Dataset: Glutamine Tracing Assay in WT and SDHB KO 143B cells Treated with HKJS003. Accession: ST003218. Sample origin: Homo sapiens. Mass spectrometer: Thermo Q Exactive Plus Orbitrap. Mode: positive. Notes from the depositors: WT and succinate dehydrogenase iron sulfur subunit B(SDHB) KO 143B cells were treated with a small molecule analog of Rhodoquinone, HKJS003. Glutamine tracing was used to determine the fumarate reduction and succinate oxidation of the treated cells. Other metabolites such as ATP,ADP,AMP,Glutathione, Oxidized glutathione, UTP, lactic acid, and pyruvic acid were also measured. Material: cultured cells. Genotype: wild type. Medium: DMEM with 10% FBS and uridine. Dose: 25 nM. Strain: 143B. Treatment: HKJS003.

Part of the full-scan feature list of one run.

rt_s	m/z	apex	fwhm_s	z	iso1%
659	103.006	2.6e4	13	-	-
660	152.036	2.9e4	19	-	-
660	132.066	2.8e4	12	-	-
662	301.070	7.3e4	15	-	-
662	335.021	6.3e4	12	-	-
662	260.044	5.3e4	19	-	-
662	108.058	4.3e4	6	-	-
662	105.070	3.8e4	71	-	-
663	297.057	7.6e4	19	-	-
663	289.981	7.2e4	13	-	-
663	256.030	6.0e4	13	-	-
663	290.978	5.9e4	9	-	-
663	194.154	4.2e4	26	-	-
663	205.004	3.0e4	9	-	-
663	560.471	2.9e4	15	-	-
665	331.007	7.7e4	16	-	-
665	241.012	5.2e4	25	-	-
665	293.994	4.2e4	13	-	-
665	182.154	3.4e4	41	-	-
665	137.096	3.1e4	7	-	-
665	180.067	3.0e4	10	-	-
666	236.998	8.3e4	17	-	-
666	91.055	6.7e4	35	-	-
666	118.082	5.0e4	23	-	-
666	272.222	4.4e4	46	-	-
666	127.076	3.5e4	9	-	-
666	130.166	3.5e4	23	-	-
666	259.190	3.4e4	16	-	-
666	420.332	3.3e4	15	-	-
666	111.081	3.1e4	7	-	-
668	362.985	2.4e5	25	-	-
668	322.993	1.5e5	19	-	-
668	133.100	4.7e4	23	-	-
668	239.164	3.6e4	106	-	-
668	200.128	3.4e4	38	-	-
668	170.154	3.0e4	17	-	-
668	137.059	2.8e4	10	-	-
669	131.156	5.5e4	211	-	-
669	118.091	4.4e4	10	-	-
669	298.188	3.6e4	10	-	-
669	444.032	3.0e4	19	-	-
669	422.952	2.9e4	7	-	-
669	460.950	2.9e4	16	-	-
671	341.004	8.8e4	20	-	-
671	400.970	5.7e4	19	-	-
671	406.949	5.4e4	26	-	-
671	440.963	4.9e4	23	-	-
671	222.149	3.3e4	22	-	-
671	198.185	2.7e4	15	-	-
672	386.061	7.9e4	19	-	-
672	346.077	7.6e4	46	-	-
672	196.133	4.2e4	88	-	-
672	164.128	3.9e4	19	-	-
672	84.056	3.2e4	12	-	-
672	212.106	2.9e4	9	-	-
672	169.086	2.6e4	10	-	-
674	484.990	2.3e5	17	-	-
674	384.967	1.5e5	32	-	-
674	606.085	4.0e4	7	-	-
674	341.060	3.0e4	20	-	-
675	483.992	8.7e4	20	-	-
675	133.080	3.4e4	28	-	-
675	122.060	3.2e4	7	-	-
675	221.017	3.0e4	30	-	-
676	137.096	3.7e4	61	-	-
676	196.126	3.1e4	13	-	-
678	526.432	3.5e4	39	-	-
678	150.078	3.0e4	22	-	-
678	206.118	2.8e4	15	-	-
679	159.100	4.0e4	61	-	-
679	164.144	3.4e4	28	-	-
679	333.300	2.6e4	15	-	-
681	97.085	4.2e4	28	-	-
681	198.113	3.5e4	12	-	-
681	173.137	3.0e4	16	-	-
681	165.091	2.6e4	13	-	-
682	132.056	4.6e4	115	-	-
682	167.093	2.9e4	15	-	-
684	378.049	2.0e5	52	-	-
684	373.032	9.2e4	46	-	-
684	130.155	8.0e4	41	-	-
684	177.087	7.4e4	17	-	-
684	379.047	5.7e4	61	-	-
684	280.984	3.8e4	16	-	-
684	134.095	3.7e4	12	-	-
684	228.171	3.4e4	52	-	-
684	168.978	2.7e4	17	-	-
685	340.063	1.4e5	62	-	-
685	375.045	5.2e4	57	-	-
685	167.082	3.8e4	86	-	-
685	214.180	3.7e4	38	-	-
685	216.123	2.5e4	12	-	-
687	394.017	1.2e5	38	-	-
687	167.118	4.5e4	119	-	-
687	127.123	3.7e4	35	-	-
688	362.045	4.1e4	26	-	-
688	177.061	3.4e4	13	-	-
688	196.118	2.9e4	16	-	-
690	211.133	4.8e4	92	-	-
690	158.922	3.6e4	23	-	-
690	188.176	3.2e4	22	-	-
690	244.033	3.1e4	22	-	-
690	126.055	3.1e4	16	-	-
690	223.118	3.1e4	20	-	-
690	400.244	3.0e4	28	-	-
691	436.342	3.6e4	29	-	-
691	377.229	3.5e4	59	-	-
691	120.091	3.2e4	23	-	-
691	198.113	2.6e4	12	-	-
692	300.892	4.2e4	52	-	-
692	124.059	3.5e4	29	-	-
692	150.027	3.3e4	26	-	-
692	376.043	2.8e4	12	-	-
692	395.014	2.5e4	16	-	-
694	399.034	7.5e4	44	-	-
694	410.021	5.7e4	54	-	-
694	761.220	3.5e4	45	-	-
694	311.295	3.3e4	36	-	-
694	166.098	3.0e4	13	-	-
695	377.052	2.8e5	52	-	-
695	424.102	9.3e4	12	-	-
695	345.080	8.4e4	65	-	-
695	108.058	4.6e4	22	-	-
695	234.222	4.5e4	170	-	-
695	179.107	3.5e4	41	-	-
695	240.143	3.0e4	32	-	-
695	213.112	2.8e4	17	-	-
697	409.024	8.8e4	55	-	-
697	400.031	5.4e4	33	-	-
697	182.118	4.8e4	70	-	-
697	118.091	4.4e4	28	-	-
697	129.055	2.6e4	10	-	-
698	374.031	6.9e4	46	-	-
698	335.090	5.4e4	84	-	-
698	110.097	3.9e4	75	-	-
698	373.040	3.7e4	14	-	-
698	425.989	3.5e4	26	-	-
703	185.129	2.1e5	23	-	-
703	189.135	7.7e4	17	-	-
703	262.907	6.3e4	78	-	-
703	157.086	3.0e4	13	-	-
704	104.107	2.8e5	12	-	-
704	404.008	1.3e5	42	-	-
704	183.110	4.0e4	10	-	-
704	108.058	4.0e4	6	-	-
704	221.017	2.7e4	9	-	-
704	137.082	2.6e4	19	-	-
707	340.285	5.6e4	22	-	-
707	279.102	3.8e4	35	-	-
707	89.073	3.7e4	12	-	-
707	181.031	3.3e4	13	-	-
707	196.170	2.7e4	19	-	-
707	336.087	2.7e4	12	-	-
707	99.100	2.3e4	10	-	-
708	106.087	3.4e4	70	-	-
708	122.060	3.4e4	17	-	-
708	178.086	3.2e4	42	-	-
708	185.184	3.2e4	9	-	-
708	526.432	3.2e4	17	-	-
708	135.067	2.9e4	13	-	-
708	120.091	2.9e4	15	-	-
708	406.003	2.7e4	12	-	-
710	108.058	4.7e4	33	-	-
710	255.232	3.9e4	51	-	-
710	150.078	3.5e4	41	-	-
710	216.123	2.7e4	15	-	-
710	151.112	2.7e4	9	-	-
711	118.083	4.2e4	36	-	-
711	100.040	2.8e4	22	-	-
713	405.010	1.6e5	13	-	-
713	598.068	1.1e5	13	-	-
713	357.250	9.8e4	20	-	-
713	603.025	8.6e4	10	-	-
713	626.100	6.6e4	13	-	-
713	118.082	4.7e4	74	-	-
713	422.036	4.6e4	10	-	-
713	117.111	3.2e4	9	-	-
714	130.154	8.3e4	41	-	-
714	91.055	8.0e4	59	-	-
714	524.996	4.3e4	13	-	-
714	625.005	3.3e4	12	-	-
716	222.116	4.0e4	17	-	-
716	103.006	3.6e4	28	-	-
717	236.957	5.1e4	84	-	-
717	137.984	3.7e4	44	-	-
719	213.639	4.1e4	14	-	-
719	265.216	2.9e4	13	-	-
720	165.102	3.9e4	93	-	-
720	158.922	3.7e4	22	-	-
720	201.160	2.6e4	10	-	-
721	220.925	1.3e5	75	-	-
721	201.973	9.9e4	70	-	-
721	523.999	6.6e4	19	-	-
721	118.091	4.3e4	19	-	-
723	183.975	8.2e4	70	-	-
723	152.036	4.6e4	28	-	-
723	183.138	4.3e4	102	-	-
723	185.984	4.0e4	48	-	-
723	145.142	3.4e4	23	-	-
723	88.079	3.4e4	10	-	-
723	242.999	3.4e4	48	-	-
723	196.170	3.3e4	14	-	-
723	107.967	3.1e4	9	-	-
723	255.232	2.8e4	6	-	-
723	177.128	2.8e4	13	-	-
724	144.928	8.0e4	57	-	-
724	186.944	5.1e4	41	-	-
724	234.185	4.6e4	121	-	-
724	165.071	4.0e4	87	-	-
724	158.081	3.6e4	54	-	-
724	217.950	3.5e4	45	-	-
724	267.195	2.9e4	16	-	-
726	164.930	1.8e5	71	-	-
726	180.904	5.0e4	64	-	-
726	111.081	4.7e4	106	-	-
726	242.907	4.0e4	48	-	-
726	186.912	3.8e4	22	-	-
726	216.123	3.7e4	28	-	-
726	222.921	3.5e4	23	-	-
726	163.033	2.7e4	22	-	-
726	74.118	2.7e4	12	-	-
727	128.954	3.7e5	51	-	-
727	223.955	6.3e4	62	-	-
727	214.180	4.1e4	26	-	-
727	181.031	4.0e4	17	-	-
727	160.097	3.6e4	38	-	-
727	612.183	2.9e4	9	-	-
727	267.232	2.7e4	20	-	-
729	243.158	8.3e4	22	-	-
729	130.155	6.5e4	26	-	-
730	325.161	4.7e4	22	-	-
730	163.123	3.6e4	23	-	-
730	74.104	3.3e4	16	-	-
730	173.137	2.4e4	12	-	-
732	194.154	4.2e4	62	-	-
732	196.118	4.1e4	39	-	-
732	279.102	3.7e4	23	-	-
732	246.170	3.0e4	14	-	-
732	358.234	2.8e4	13	-	-
733	487.214	9.4e4	13	-	-
733	272.222	4.2e4	35	-	-
733	118.091	4.2e4	19	-	-
733	138.066	4.0e4	57	-	-
733	135.117	3.1e4	14	-	-
733	157.080	3.0e4	20	-	-
733	283.227	3.0e4	12	-	-
733	131.082	2.7e4	9	-	-
734	117.066	3.0e4	10	-	-
736	150.027	3.6e4	33	-	-
737	104.107	2.6e5	6	-	-
737	141.139	2.5e5	219	-	-
737	120.091	3.3e4	12	-	-
739	311.036	6.7e4	27	-	-
739	177.102	4.3e4	23	-	-
739	118.083	4.0e4	19	-	-
739	127.123	3.1e4	17	-	-
739	222.149	3.0e4	39	-	-
740	116.107	3.5e5	257	1	9
740	160.076	1.7e5	48	-	-
740	250.051	8.4e4	27	-	-
740	289.054	5.6e4	23	-	-
740	289.041	5.0e4	23	-	-
740	761.221	4.0e4	16	-	-
740	436.342	3.8e4	12	-	-
740	164.144	3.3e4	38	-	-
742	337.170	6.0e4	14	-	-
742	127.076	4.5e4	75	-	-
742	127.112	3.5e4	23	-	-
742	188.111	2.8e4	14	-	-
743	169.095	3.8e5	16	-	-
743	355.155	8.7e4	64	-	-
743	147.107	8.4e4	14	-	-
743	267.059	7.3e4	26	-	-
743	203.223	5.5e4	79	-	-
743	85.065	3.3e4	20	-	-
745	209.075	1.3e5	27	-	-
745	231.069	7.6e4	27	-	-
745	249.067	4.7e4	27	-	-
745	142.098	4.0e4	72	-	-
745	103.006	3.6e4	30	-	-
746	210.109	1.4e5	22	-	-
746	275.208	8.4e4	26	-	-
746	245.057	5.2e4	23	-	-
746	138.103	5.0e4	116	-	-
746	170.154	4.0e4	13	-	-
746	214.099	3.9e4	9	-	-
746	106.066	3.8e4	9	-	-
746	226.086	3.7e4	12	-	-
747	358.201	2.8e5	16	1	15
747	218.186	2.6e5	32	-	-
747	148.110	9.5e4	19	-	-
747	251.135	8.9e4	25	-	-
747	315.188	8.3e4	17	-	-
747	297.243	6.7e4	178	-	-
747	399.145	5.5e4	14	-	-
747	173.129	5.4e4	13	-	-
747	200.013	5.4e4	45	-	-
747	368.138	4.7e4	9	-	-
747	293.218	4.7e4	7	-	-
747	239.164	4.0e4	22	-	-
747	482.406	3.9e4	30	-	-
747	133.101	3.5e4	22	-	-
747	413.164	3.3e4	10	-	-
747	102.055	3.3e4	38	-	-
749	137.065	1.8e5	16	-	-
749	304.066	1.3e5	12	-	-
749	244.059	6.9e4	25	-	-
749	385.073	6.3e4	12	-	-
749	126.055	5.0e4	56	-	-
749	200.201	4.2e4	52	-	-
749	138.055	4.0e4	84	-	-
749	251.160	4.0e4	12	-	-
749	166.098	3.7e4	58	-	-
749	212.106	3.6e4	12	-	-
749	133.105	3.0e4	9	-	-
750	130.164	8.7e4	123	-	-
750	388.023	5.7e4	13	-	-
750	186.185	3.8e4	13	-	-
752	367.135	2.8e5	13	-	-
752	327.094	1.2e5	16	-	-
752	118.091	4.2e4	26	-	-
752	211.169	4.1e4	116	-	-
752	311.295	4.1e4	36	-	-
752	225.149	4.1e4	148	-	-
752	142.142	3.5e4	9	-	-
753	366.041	2.2e5	13	-	-
753	360.033	1.1e5	9	-	-
753	303.214	9.2e4	17	-	-
753	328.091	6.6e4	12	-	-
753	349.076	6.5e4	10	-	-
753	276.072	6.2e4	9	-	-
753	213.185	4.7e4	75	-	-
753	105.070	4.2e4	22	-	-
753	197.117	4.0e4	23	-	-
753	130.050	3.7e4	9	-	-
753	130.106	3.7e4	12	-	-
753	219.190	3.2e4	16	-	-
755	167.082	5.4e4	25	-	-
755	215.158	4.9e4	108	-	-
755	222.112	4.8e4	87	-	-
755	137.020	4.1e4	6	-	-
755	200.128	4.1e4	78	-	-
755	159.100	4.0e4	36	-	-
755	229.236	3.5e4	6	-	-
756	137.060	1.6e5	17	-	-
756	130.166	6.2e4	51	-	-
756	109.065	5.5e4	14	-	-
756	108.058	4.9e4	20	-	-
756	150.128	4.4e4	16	-	-
756	141.066	4.3e4	19	-	-
756	213.094	3.2e4	12	-	-
758	255.098	1.8e5	30	-	-
758	218.984	6.7e4	177	-	-
758	137.085	5.9e4	13	-	-
758	241.155	5.5e4	233	-	-
758	157.994	5.1e4	14	-	-
758	220.133	4.5e4	82	-	-
758	221.017	3.4e4	17	-	-
759	137.056	5.9e4	10	-	-
759	268.163	5.8e4	9	-	-
759	272.222	4.2e4	12	-	-
759	163.123	4.1e4	13	-	-
760	137.095	7.1e4	30	-	-
760	158.081	4.3e4	36	-	-
760	216.123	4.1e4	13	-	-
760	133.101	4.0e4	17	-	-
762	137.078	2.0e5	26	-	-
762	93.057	6.7e4	30	-	-
762	237.955	5.4e4	90	-	-
762	160.133	4.9e4	30	-	-
762	149.082	3.6e4	10	-	-
763	137.123	7.3e4	14	-	-
763	280.984	5.0e4	17	-	-
763	141.983	5.0e4	43	-	-
763	97.040	4.5e4	172	-	-
763	394.353	3.6e4	19	-	-
763	172.112	3.4e4	22	-	-
765	107.967	3.9e4	17	-	-
765	205.004	3.0e4	12	-	-
766	94.066	3.6e5	27	-	-
766	222.112	7.0e4	158	-	-
766	133.076	6.0e4	30	-	-
766	165.071	5.2e4	155	-	-
766	153.033	5.1e4	97	-	-
766	108.058	4.1e4	7	-	-
766	279.101	4.0e4	22	-	-
766	199.176	3.8e4	16	-	-
766	186.912	3.3e4	12	-	-
768	133.099	6.5e4	78	-	-
768	150.078	4.9e4	66	-	-
768	112.051	4.8e4	356	-	-
768	95.050	4.3e4	14	-	-
768	169.086	3.5e4	10	-	-
768	133.080	3.4e4	7	-	-
769	137.055	1.8e5	7	-	-
769	137.089	1.5e5	6	-	-
769	137.085	8.2e4	19	-	-
769	335.090	3.7e4	14	-	-
771	175.110	1.3e5	10	-	-
771	137.087	1.0e5	33	-	-
